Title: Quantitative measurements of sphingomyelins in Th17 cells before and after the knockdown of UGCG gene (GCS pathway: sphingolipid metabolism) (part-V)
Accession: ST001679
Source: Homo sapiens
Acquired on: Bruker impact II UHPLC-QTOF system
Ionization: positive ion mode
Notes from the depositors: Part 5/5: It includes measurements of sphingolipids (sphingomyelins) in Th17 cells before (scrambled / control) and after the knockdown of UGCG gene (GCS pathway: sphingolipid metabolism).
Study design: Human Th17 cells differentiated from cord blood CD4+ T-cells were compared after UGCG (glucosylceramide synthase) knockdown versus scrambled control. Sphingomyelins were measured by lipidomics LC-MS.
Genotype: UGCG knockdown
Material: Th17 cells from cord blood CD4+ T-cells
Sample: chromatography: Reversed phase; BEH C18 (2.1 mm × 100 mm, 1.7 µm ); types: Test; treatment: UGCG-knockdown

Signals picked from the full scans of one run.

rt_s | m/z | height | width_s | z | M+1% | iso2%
486 | 745.627 | 1.5e4 | 4 | 1 | 51 | 14
491 | 719.591 | 1.9e4 | 3 | 1 | 46 | 17
491 | 919.707 | 1.1e4 | 5 | 1 | 56 | 28
491 | 703.617 | 9.6e3 | 3 | 1 | 43 | 13
491 | 898.778 | 7.4e3 | 6 | 1 | 64 | 26
491 | 425.396 | 6.5e3 | 4 | 1 | 37 | -
491 | 305.032 | 5.9e3 | 489 | - | - | -
493 | 872.764 | 7.8e3 | 7 | 1 | 61 | 22
493 | 893.694 | 1.1e4 | 6 | 1 | 55 | 23
494 | 867.678 | 2.0e4 | 7 | 1 | 61 | 26
494 | 846.749 | 1.6e4 | 7 | 1 | 60 | 22
495 | 575.500 | 5.8e3 | 8 | 1 | 40 | 13
495 | 841.663 | 4.3e4 | 6 | 1 | 58 | 23
495 | 825.689 | 1.2e4 | 6 | 1 | 60 | 19
496 | 820.734 | 3.7e4 | 6 | 1 | 56 | 18
496 | 794.719 | 4.7e4 | 6 | 1 | 53 | 16
497 | 815.648 | 5.1e4 | 6 | 1 | 57 | 22
497 | 799.674 | 1.5e4 | 6 | 1 | 56 | 27
499 | 789.632 | 3.9e4 | 4 | 1 | 53 | 19
499 | 768.703 | 3.4e4 | 4 | 1 | 54 | 15
499 | 773.658 | 1.1e4 | 4 | 1 | 48 | 15
504 | 921.724 | 2.1e4 | 5 | 1 | 62 | 27
504 | 829.663 | 8.1e3 | 7 | 1 | 51 | -
505 | 900.795 | 1.5e4 | 5 | 1 | 68 | 24
505 | 803.648 | 7.4e3 | 7 | 1 | 51 | 21
505 | 808.734 | 6.4e3 | 7 | 1 | 52 | -
505 | 782.718 | 6.3e3 | 7 | 1 | 57 | 17
507 | 895.709 | 2.9e4 | 6 | 1 | 63 | 26
507 | 575.500 | 8.8e3 | 7 | 1 | 39 | -
507 | 879.735 | 8.3e3 | 6 | 1 | 59 | 21
508 | 874.780 | 2.8e4 | 6 | 1 | 61 | 22
508 | 252.907 | 6.3e3 | 435 | - | - | -
509 | 848.765 | 6.0e4 | 6 | 1 | 59 | 19
509 | 869.694 | 5.9e4 | 6 | 1 | 57 | 23
509 | 853.720 | 1.6e4 | 6 | 1 | 59 | 19
510 | 305.032 | 5.9e3 | 489 | - | - | -
511 | 822.749 | 8.8e4 | 6 | 1 | 57 | 18
511 | 843.678 | 8.0e4 | 6 | 1 | 54 | 23
511 | 827.705 | 2.5e4 | 6 | 1 | 54 | 17
511 | 867.644 | 7.9e3 | 6 | 1 | 58 | -
514 | 796.734 | 6.2e4 | 4 | 1 | 53 | 15
514 | 817.663 | 5.7e4 | 4 | 1 | 55 | 21
514 | 801.689 | 1.7e4 | 4 | 1 | 54 | 15
518 | 857.694 | 7.5e3 | 7 | 1 | 59 | 26
518 | 836.765 | 6.8e3 | 7 | 1 | 62 | -
520 | 902.810 | 3.9e4 | 5 | 1 | 60 | 22
520 | 923.739 | 3.9e4 | 5 | 1 | 65 | 26
520 | 907.765 | 1.0e4 | 5 | 1 | 62 | 24
521 | 831.678 | 8.8e3 | 8 | 1 | 54 | 23
521 | 810.749 | 8.9e3 | 7 | 1 | 55 | 19
523 | 876.795 | 6.1e4 | 5 | 1 | 62 | 20
523 | 897.724 | 5.7e4 | 6 | 1 | 60 | 24
523 | 881.750 | 1.6e4 | 5 | 1 | 63 | 22
526 | 850.780 | 9.7e4 | 5 | 1 | 58 | 18
526 | 871.709 | 8.1e4 | 5 | 1 | 59 | 23
526 | 855.736 | 2.6e4 | 5 | 1 | 57 | 20
526 | 895.675 | 8.3e3 | 5 | 1 | 55 | 57
529 | 824.765 | 8.5e4 | 4 | 1 | 58 | 17
530 | 845.694 | 7.9e4 | 4 | 1 | 54 | 22
530 | 829.720 | 2.1e4 | 4 | 1 | 57 | 18
534 | 829.701 | 7.9e3 | 5 | 1 | 57 | -
538 | 803.683 | 8.0e3 | 4 | 1 | 55 | 25
538 | 537.520 | 6.4e3 | 4 | 1 | 42 | -
539 | 904.826 | 6.3e4 | 4 | 1 | 62 | 21
539 | 369.349 | 6.0e4 | 5 | 1 | 31 | 6
539 | 925.755 | 5.4e4 | 5 | 1 | 62 | 25
539 | 909.781 | 2.0e4 | 4 | 1 | 66 | 22
539 | 663.543 | 1.2e4 | 5 | 1 | 55 | 20
539 | 452.241 | 1.2e4 | 411 | 1 | 31 | -
541 | 450.242 | 2.2e4 | 411 | 1 | 31 | -
542 | 883.766 | 1.2e4 | 5 | 1 | 56 | 19
543 | 899.740 | 3.8e4 | 5 | 1 | 61 | 27
543 | 878.811 | 3.6e4 | 5 | 1 | 66 | 21
548 | 873.724 | 4.4e4 | 4 | 1 | 57 | 24
548 | 852.795 | 4.0e4 | 5 | 1 | 65 | 18
548 | 857.750 | 1.2e4 | 5 | 1 | 63 | 22
553 | 857.731 | 8.9e3 | 5 | 1 | 62 | 26
558 | 831.715 | 1.5e4 | 5 | 1 | 54 | 25
558 | 537.520 | 1.2e4 | 4 | 1 | 41 | -
558 | 815.741 | 6.0e3 | 5 | 1 | 65 | 22
562 | 927.771 | 1.6e4 | 5 | 1 | 60 | 27
562 | 906.842 | 1.4e4 | 5 | 1 | 59 | 23
568 | 901.755 | 1.5e4 | 5 | 1 | 62 | 26
568 | 880.827 | 1.2e4 | 5 | 1 | 68 | 18
706 | 330.264 | 1.1e4 | 427 | - | - | -
794 | 233.912 | 1.8e4 | 431 | - | - | -
831 | 235.911 | 1.6e4 | 424 | - | - | -
906 | 328.264 | 2.2e5 | 427 | 1 | 24 | -
908 | 426.277 | 2.9e4 | 381 | 1 | 30 | 15
909 | 226.949 | 2.0e4 | 3 | - | - | -
909 | 311.886 | 8.7e3 | 2 | 1 | 23 | 46
909 | 379.874 | 7.1e3 | 2 | 1 | 17 | 50
909 | 242.923 | 7.0e3 | 3 | - | - | -
909 | 362.923 | 6.7e3 | 3 | - | - | -
909 | 447.861 | 5.8e3 | 2 | 1 | 18 | 53
910 | 410.303 | 4.2e4 | 388 | 1 | 30 | 6
920 | 252.907 | 2.2e4 | 8 | 1 | 7 | 89
920 | 231.890 | 1.3e4 | 8 | - | - | -
920 | 229.891 | 1.3e4 | 8 | - | - | -
920 | 239.887 | 7.2e3 | 8 | 1 | 6 | 89
